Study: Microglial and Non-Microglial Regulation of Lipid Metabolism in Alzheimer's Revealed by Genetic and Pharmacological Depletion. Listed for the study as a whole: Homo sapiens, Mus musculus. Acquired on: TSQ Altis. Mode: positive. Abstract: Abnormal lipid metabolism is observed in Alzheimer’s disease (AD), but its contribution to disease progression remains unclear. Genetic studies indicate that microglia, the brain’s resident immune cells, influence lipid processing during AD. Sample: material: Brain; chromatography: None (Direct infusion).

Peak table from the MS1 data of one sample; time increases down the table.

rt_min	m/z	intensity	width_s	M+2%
0.49	850.9	4.0e5	2	-
0.49	829.7	3.8e5	8	-
0.49	585.0	3.8e5	3	-
0.49	758.9	3.5e5	6	-
0.49	640.2	3.2e5	12	-
0.50	688.6	5.8e5	6	-
0.50	819.5	5.7e5	18	-
0.50	823.7	5.1e5	17	-
0.50	566.1	4.8e5	5	-
0.50	747.2	4.8e5	3	-
0.50	686.7	4.5e5	6	-
0.50	821.2	4.4e5	10	-
0.50	524.1	3.8e5	4	-
0.50	978.4	3.4e5	20	-
0.50	534.8	3.4e5	5	-
0.50	937.5	3.4e5	14	-
0.50	843.3	3.1e5	2	-
0.50	921.2	3.1e5	8	-
0.50	957.6	3.1e5	281	-
0.51	689.5	4.5e5	8	-
0.51	690.4	3.9e5	12	-
0.51	711.1	3.8e5	7	-
0.51	772.7	3.5e5	8	-
0.51	934.5	3.5e5	29	-
0.52	513.1	4.5e5	9	-
0.52	581.5	4.0e5	13	-
0.52	657.0	3.5e5	5	-
0.52	934.8	3.4e5	4	-
0.52	606.8	3.4e5	7	-
0.52	618.5	3.3e5	9	-
0.53	679.7	3.8e5	4	-
0.53	704.4	3.7e5	26	-
0.53	617.0	3.7e5	3	-
0.53	969.8	3.7e5	9	-
0.53	804.1	3.6e5	4	-
0.53	542.3	3.5e5	30	-
0.53	630.8	3.5e5	9	-
0.53	889.3	3.4e5	17	-
0.53	874.0	3.0e5	5	-
0.54	871.5	4.9e5	6	-
0.54	526.2	4.9e5	29	-
0.54	869.9	4.7e5	7	-
0.54	647.4	4.3e5	2	-
0.54	747.5	4.2e5	10	-
0.54	668.3	4.0e5	5	-
0.54	703.5	3.7e5	15	-
0.54	904.2	3.4e5	4	-
0.54	579.9	3.3e5	6	-
0.54	891.6	4.7e5	11	-
0.54	746.7	4.7e5	3	-
0.54	640.5	4.5e5	18	-
0.54	563.7	3.6e5	5	-
0.54	666.2	3.4e5	16	-
0.54	518.7	3.3e5	4	-
0.54	984.5	3.2e5	15	-
0.54	602.7	3.2e5	3	-
0.54	895.5	3.2e5	5	-
0.55	778.6	4.2e5	11	-
0.55	663.1	3.5e5	15	-
0.55	588.0	3.3e5	14	-
0.55	844.9	3.2e5	5	-
0.55	721.1	3.0e5	3	-
0.56	726.8	4.5e5	7	-
0.56	719.5	3.3e5	11	-
0.56	605.8	3.2e5	4	-
0.56	654.0	3.1e5	9	-
0.57	719.1	4.1e5	13	-
0.57	690.0	4.0e5	4	-
0.57	685.1	3.8e5	6	-
0.57	718.3	3.5e5	3	-
0.57	665.4	3.5e5	16	-
0.57	860.8	3.4e5	9	-
0.57	916.5	3.2e5	12	-
0.58	734.2	9.9e5	4	-
0.58	577.3	4.8e5	22	-
0.58	527.1	4.7e5	26	-
0.58	510.4	4.6e5	10	-
0.59	573.4	1.1e6	8	-
0.59	579.1	5.1e5	14	-
0.59	601.2	4.9e5	11	-
0.59	557.7	4.8e5	39	-
0.59	638.8	4.6e5	8	-
0.59	611.2	4.4e5	20	-
0.59	868.5	4.1e5	286	-
0.59	585.0	3.9e5	9	-
0.59	730.2	3.6e5	13	-
0.59	920.6	3.6e5	16	-
0.59	531.7	3.3e5	4	-
0.59	808.3	6.3e5	6	-
0.59	732.8	6.0e5	7	-
0.59	576.4	5.4e5	20	-
0.59	692.0	5.2e5	7	-
0.59	609.3	4.9e5	5	-
0.59	656.4	4.0e5	8	-
0.59	677.1	3.9e5	8	-
0.59	616.0	3.8e5	7	-
0.59	801.2	3.4e5	3	-
0.59	581.0	3.4e5	14	-
0.59	728.9	3.3e5	4	-
0.59	932.6	3.1e5	31	-
